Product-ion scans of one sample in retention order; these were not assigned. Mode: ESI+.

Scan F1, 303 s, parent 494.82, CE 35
453.83(100), 471.42(12)

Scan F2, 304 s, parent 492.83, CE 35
183.13(4), 403.15(4), 439.12(9), 447.34(3), 451.88(100), 457.43(3), 462.66(3), 463.46(6), 468.93(6), 469.66(12), 471.12(3), 474.70(3), 478.55(5), 479.32(3)

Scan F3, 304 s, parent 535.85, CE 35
218.14(35), 262.09(36), 296.59(60), 491.56(66), 499.17(52), 500.20(41), 504.23(55), 505.26(99), 513.51(38), 517.00(84), 518.29(100), 519.43(79), 523.66(37), 535.51(35)

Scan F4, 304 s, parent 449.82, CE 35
216.93(33), 233.66(26), 250.21(25), 257.22(33), 320.13(47), 359.90(58), 381.12(33), 396.18(34), 405.35(100), 412.28(25), 431.18(62), 435.12(59), 437.38(38), 441.35(32)

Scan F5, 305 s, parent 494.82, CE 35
405.20(23), 406.61(33), 422.67(56), 424.75(25), 435.25(18), 451.23(23), 454.91(100), 458.87(25), 465.48(35), 466.59(20), 473.63(23), 477.33(24), 482.29(22), 486.78(22)

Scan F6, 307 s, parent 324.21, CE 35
212.03(3), 268.20(100)

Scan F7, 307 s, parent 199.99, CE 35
158.84(100), 181.97(4)

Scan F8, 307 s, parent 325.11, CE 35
212.09(4), 268.16(100), 269.13(22), 288.86(5)

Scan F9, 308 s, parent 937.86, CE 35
417.19(100), 432.99(22), 449.21(8), 479.52(16), 668.98(13), 684.24(11), 841.86(13), 845.89(24), 893.40(23), 929.04(58), 937.49(16)

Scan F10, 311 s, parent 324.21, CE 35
212.18(3), 268.15(100)

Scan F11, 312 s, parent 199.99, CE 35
158.88(100)

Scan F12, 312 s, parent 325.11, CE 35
212.16(3), 268.15(100), 269.26(19), 288.80(5)

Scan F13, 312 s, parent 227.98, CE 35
186.86(100), 210.20(4)

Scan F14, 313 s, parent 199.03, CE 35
68.88(52), 80.82(36), 82.88(85), 92.95(28), 94.97(42), 96.92(94), 99.73(37), 106.94(64), 110.98(41), 114.04(27), 120.98(58), 127.95(31), 157.81(100), 181.11(54)

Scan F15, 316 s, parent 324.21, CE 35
212.10(3), 268.16(100)

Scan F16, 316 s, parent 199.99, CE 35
158.82(100)

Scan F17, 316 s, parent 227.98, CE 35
186.92(100), 210.15(3)

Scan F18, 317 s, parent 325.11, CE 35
212.12(3), 268.14(100), 269.14(22), 289.05(3)

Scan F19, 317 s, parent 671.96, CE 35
454.39(18), 484.93(26), 565.34(16), 566.97(54), 572.73(100), 581.11(14), 610.68(19), 613.62(46), 614.61(13), 625.64(17), 640.91(17), 650.78(22), 653.54(76), 655.38(56)

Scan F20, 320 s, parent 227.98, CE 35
186.87(100), 210.07(2)

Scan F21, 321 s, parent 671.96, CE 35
325.31(10), 327.22(18), 406.00(11), 462.84(32), 501.27(40), 513.44(35), 530.61(22), 567.35(100), 617.27(32), 625.40(47), 635.85(47), 642.60(18), 647.16(14), 665.62(57)

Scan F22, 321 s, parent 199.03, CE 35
68.95(43), 78.90(30), 80.84(35), 82.91(100), 92.98(46), 94.99(39), 96.98(82), 99.86(31), 106.92(60), 111.00(44), 121.03(44), 124.94(27), 157.95(87), 181.08(56)

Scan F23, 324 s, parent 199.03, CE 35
68.83(50), 80.85(70), 82.94(100), 85.88(30), 92.98(54), 94.96(41), 96.99(81), 99.93(44), 106.98(65), 110.98(43), 114.05(28), 121.00(44), 157.94(81), 181.05(38)

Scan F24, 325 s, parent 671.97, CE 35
252.88(15), 315.46(8), 365.37(21), 419.29(8), 455.58(14), 464.43(18), 539.83(10), 567.33(17), 573.47(10), 583.74(8), 631.25(100), 650.28(53), 653.28(49), 654.66(9)

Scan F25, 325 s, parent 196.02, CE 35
134.03(2), 138.01(34), 139.02(42), 149.91(4), 151.87(7), 154.90(100), 168.12(3), 172.86(3), 178.13(8)

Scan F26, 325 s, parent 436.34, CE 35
383.10(3), 390.97(100), 395.12(5), 406.43(3), 415.85(3), 418.81(2), 424.67(2)

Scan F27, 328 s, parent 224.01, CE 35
164.78(4), 182.92(100), 188.04(3), 200.80(10), 206.15(12), 207.10(19), 208.05(9)

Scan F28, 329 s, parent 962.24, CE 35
899.24(16), 910.52(100), 919.81(17), 943.58(98)

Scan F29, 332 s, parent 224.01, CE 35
139.91(2), 164.96(3), 179.90(3), 182.90(100), 196.01(3), 200.70(9), 206.02(11), 207.10(17), 208.00(14), 209.98(3)

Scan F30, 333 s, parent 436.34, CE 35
149.02(6), 260.23(3), 389.96(8), 391.01(100), 395.19(4)

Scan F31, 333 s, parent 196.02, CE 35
88.95(2), 109.87(3), 125.91(2), 135.96(2), 137.90(40), 139.06(58), 151.08(3), 152.05(7), 154.84(100), 161.10(3), 168.12(4), 172.97(6), 177.97(10), 181.00(2)

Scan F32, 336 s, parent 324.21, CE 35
212.08(4), 268.16(100)

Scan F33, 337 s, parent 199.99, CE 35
158.84(100)

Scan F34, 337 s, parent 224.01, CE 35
178.01(4), 182.89(100), 200.81(7), 203.46(4), 205.31(3), 206.28(9), 207.16(25), 208.12(12)

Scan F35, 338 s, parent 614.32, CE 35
238.99(13), 281.24(27), 305.21(31), 306.24(56), 307.58(18), 370.87(13), 522.87(42), 534.43(58), 568.73(25), 578.10(100), 582.28(83), 586.40(47), 597.17(48), 606.13(38)

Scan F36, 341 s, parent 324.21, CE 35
212.14(3), 268.18(100)

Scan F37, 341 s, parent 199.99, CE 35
158.86(100)

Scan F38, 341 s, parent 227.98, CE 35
186.85(100), 209.12(2), 210.03(2)

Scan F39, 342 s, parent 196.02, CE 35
132.94(2), 137.96(31), 138.99(43), 151.33(3), 152.04(3), 154.86(100), 178.06(9)

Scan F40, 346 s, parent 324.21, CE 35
212.08(3), 268.18(100)

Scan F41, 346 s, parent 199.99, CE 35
158.83(100), 176.77(2)

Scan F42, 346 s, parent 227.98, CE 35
186.82(100), 210.16(2)

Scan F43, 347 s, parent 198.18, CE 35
68.84(39), 80.88(45), 82.93(91), 92.92(42), 94.83(67), 96.87(100), 99.87(41), 106.98(61), 110.97(43), 113.93(26), 121.03(49), 124.98(25), 128.04(28), 180.10(33)

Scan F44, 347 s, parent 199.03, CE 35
68.80(49), 80.90(69), 82.90(90), 85.82(31), 92.90(48), 95.01(47), 96.93(100), 99.88(47), 106.86(56), 110.92(60), 114.01(35), 120.91(53), 158.00(45), 181.07(47)

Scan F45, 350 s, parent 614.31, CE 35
220.90(42), 270.01(15), 306.33(22), 307.54(55), 308.92(13), 349.49(16), 356.27(13), 359.32(26), 440.07(25), 567.61(12), 569.31(100), 572.57(46), 596.05(90), 612.71(16)

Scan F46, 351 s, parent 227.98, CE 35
186.83(100), 209.40(2), 210.20(3)

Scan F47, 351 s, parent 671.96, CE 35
459.27(39), 463.21(100), 480.03(72), 567.19(87), 610.70(23), 615.10(32), 644.59(49), 649.33(70)

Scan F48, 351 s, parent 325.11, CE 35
212.06(3), 268.13(100), 269.22(22), 288.95(2)

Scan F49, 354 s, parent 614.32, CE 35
305.31(71), 306.48(30), 333.08(37), 399.51(90), 533.76(12), 556.27(29), 568.24(100), 571.33(8), 572.27(18), 573.35(98), 575.02(35), 583.06(31), 591.52(41), 596.18(74)

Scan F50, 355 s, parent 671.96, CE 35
463.26(42), 523.67(84), 535.54(13), 544.84(99), 551.33(100), 567.28(47), 567.94(32), 627.68(27), 635.55(18), 648.38(16), 653.92(29), 655.24(52)

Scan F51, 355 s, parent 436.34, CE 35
148.85(3), 260.49(2), 278.95(4), 390.94(100), 394.96(2)

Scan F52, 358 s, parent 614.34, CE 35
306.44(25), 355.25(16), 496.05(4), 509.33(15), 524.94(6), 538.10(7), 542.40(4), 554.75(30), 572.87(11), 596.84(13), 598.62(100), 599.98(24), 605.72(21)

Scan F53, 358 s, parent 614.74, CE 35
305.48(52), 307.18(98), 402.99(22), 461.94(31), 465.20(43), 475.02(37), 534.88(24), 596.87(100), 602.65(58)

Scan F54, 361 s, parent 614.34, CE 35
307.56(59), 311.46(41), 322.72(36), 359.12(74), 456.29(29), 477.75(24), 511.53(79), 515.84(37), 521.98(51), 553.33(32), 584.63(77), 596.01(100)

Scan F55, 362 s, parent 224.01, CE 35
178.02(3), 180.01(2), 182.87(100), 200.88(5), 205.58(2), 206.31(6), 207.09(24), 208.03(8), 210.09(2)

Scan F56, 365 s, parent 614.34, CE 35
267.02(20), 287.16(34), 294.14(10), 308.21(29), 309.25(43), 480.58(31), 539.65(39), 545.79(25), 570.69(15), 572.48(100), 574.25(38), 578.98(16), 585.81(6), 596.43(9)

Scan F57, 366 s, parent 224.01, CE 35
177.94(2), 182.89(100), 196.05(4), 200.87(8), 206.08(7), 207.10(19), 208.06(9)

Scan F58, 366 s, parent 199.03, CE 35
68.98(46), 80.91(52), 82.98(100), 92.99(46), 94.93(53), 97.03(91), 99.93(32), 106.89(57), 110.95(36), 113.99(35), 121.05(52), 125.05(27), 157.87(79), 181.02(41)

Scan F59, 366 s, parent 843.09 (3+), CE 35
763.69(13), 787.74(72), 797.12(100), 818.53(30), 833.73(39), 863.50(43), 880.63(77)

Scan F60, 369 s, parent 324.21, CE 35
212.11(3), 268.18(100)

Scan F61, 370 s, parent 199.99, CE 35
158.81(100), 182.03(2)

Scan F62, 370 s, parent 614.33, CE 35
283.27(20), 305.30(34), 307.33(76), 434.94(21), 478.40(20), 485.81(39), 550.66(21), 572.96(34), 578.78(62), 583.21(76), 593.03(52), 595.91(30), 599.90(100), 609.05(18)

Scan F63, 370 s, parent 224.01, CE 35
164.35(2), 178.04(4), 182.92(100), 196.12(2), 200.78(12), 205.98(11), 207.03(27), 208.00(10)

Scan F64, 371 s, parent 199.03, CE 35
68.92(57), 80.90(60), 82.93(94), 92.97(40), 94.96(55), 96.92(100), 99.96(29), 106.96(60), 110.98(49), 113.96(24), 121.00(57), 157.99(49), 163.05(28), 180.97(40)

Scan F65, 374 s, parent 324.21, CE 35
212.06(3), 268.12(100)

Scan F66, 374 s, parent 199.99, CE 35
158.85(100)

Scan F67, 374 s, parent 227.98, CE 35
186.86(100), 210.05(3)

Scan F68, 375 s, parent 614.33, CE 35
305.30(31), 314.95(26), 339.97(22), 440.96(9), 483.30(23), 497.74(18), 568.54(12), 569.71(13), 570.73(21), 572.88(31), 579.04(24), 593.97(41), 596.24(71), 605.25(100)

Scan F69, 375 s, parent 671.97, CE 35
463.47(11), 474.62(16), 546.21(13), 551.31(5), 557.94(5), 567.51(21), 614.00(8), 617.73(29), 626.12(10), 634.04(12), 648.38(26), 651.13(17), 653.81(100), 663.81(56)

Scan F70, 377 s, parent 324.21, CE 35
212.06(3), 268.14(100)

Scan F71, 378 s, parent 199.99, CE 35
158.83(100), 176.71(2)

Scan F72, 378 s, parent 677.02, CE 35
195.17(26), 615.86(24), 630.94(12), 647.26(78), 654.18(17), 658.54(16), 661.97(100), 663.50(97)

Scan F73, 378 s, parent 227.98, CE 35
186.84(100), 210.01(3)

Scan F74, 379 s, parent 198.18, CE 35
68.87(58), 80.89(44), 82.84(100), 92.96(49), 94.89(64), 96.81(86), 99.96(38), 106.94(52), 110.90(48), 114.02(26), 120.95(55), 127.99(23), 156.93(29), 180.00(36)

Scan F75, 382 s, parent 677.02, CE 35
347.13(39), 411.70(34), 417.07(13), 436.44(89), 616.54(78), 617.25(40), 631.64(11), 635.88(100), 641.47(82), 648.71(23), 653.14(72), 674.03(32), 676.67(20)

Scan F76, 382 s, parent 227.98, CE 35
186.83(100), 209.10(2), 210.11(2)

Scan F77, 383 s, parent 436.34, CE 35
390.96(100), 393.93(2), 417.81(2), 419.10(2)

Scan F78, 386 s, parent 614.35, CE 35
256.51(20), 305.15(50), 307.25(44), 473.71(15), 501.04(43), 513.70(76), 514.86(20), 541.95(24), 567.87(19), 575.68(11), 582.30(84), 595.88(91), 596.84(100), 614.70(65)

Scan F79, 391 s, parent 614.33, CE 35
306.32(31), 307.33(12), 308.37(51), 324.11(29), 354.29(31), 399.13(37), 451.73(41), 567.96(14), 573.05(39), 588.75(100), 590.44(17), 597.31(84)

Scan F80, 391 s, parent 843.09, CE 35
744.47(31), 750.93(20), 763.87(66), 824.72(100)

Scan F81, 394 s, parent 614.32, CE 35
307.40(28), 370.24(20), 411.22(54), 428.04(37), 494.20(17), 514.35(22), 553.79(45), 572.82(23), 577.11(94), 586.56(44), 595.68(100), 596.46(22), 604.98(70)

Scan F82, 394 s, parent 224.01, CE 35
177.95(3), 182.83(100), 196.05(3), 200.76(12), 206.06(8), 207.01(21), 208.03(17)

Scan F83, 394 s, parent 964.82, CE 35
924.33(100), 930.20(26), 962.54(18)

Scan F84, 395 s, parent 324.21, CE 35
163.01(3), 212.16(4), 268.18(66), 269.15(100), 270.88(4), 288.82(13), 307.01(5)

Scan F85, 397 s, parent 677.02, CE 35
576.44(23), 578.03(38), 606.46(19), 610.80(77), 615.90(21), 635.80(50), 658.73(18), 663.66(100), 664.65(43)

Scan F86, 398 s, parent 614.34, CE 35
265.32(32), 330.30(33), 392.89(19), 506.06(22), 546.01(36), 568.75(73), 572.68(21), 575.62(15), 576.54(52), 593.95(14), 596.02(100), 614.73(13)

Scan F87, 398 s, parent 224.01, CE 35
176.19(3), 178.02(5), 182.87(100), 188.11(2), 196.11(3), 200.80(14), 206.06(11), 207.01(20), 208.08(18)

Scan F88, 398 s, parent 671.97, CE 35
398.42(66), 463.23(16), 566.86(76), 625.93(100), 653.05(26)

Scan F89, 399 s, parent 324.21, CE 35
144.89(2), 162.82(2), 212.03(3), 213.10(4), 258.93(2), 268.14(63), 269.23(100), 270.82(4), 288.84(15), 307.17(5)

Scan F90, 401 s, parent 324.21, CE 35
212.11(4), 268.16(100)

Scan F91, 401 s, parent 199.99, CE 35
158.83(100), 182.01(2)

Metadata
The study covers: Daucus carota, Capsicum annuum, Malus pumila, Brassica oleracea var. italica
Instrument: LTQ-FT (Thermo Fisher Scientific)
Run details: organism: Malus pumila; isolate: KDRI2022_SE62_KP001; tissue: fruit
Data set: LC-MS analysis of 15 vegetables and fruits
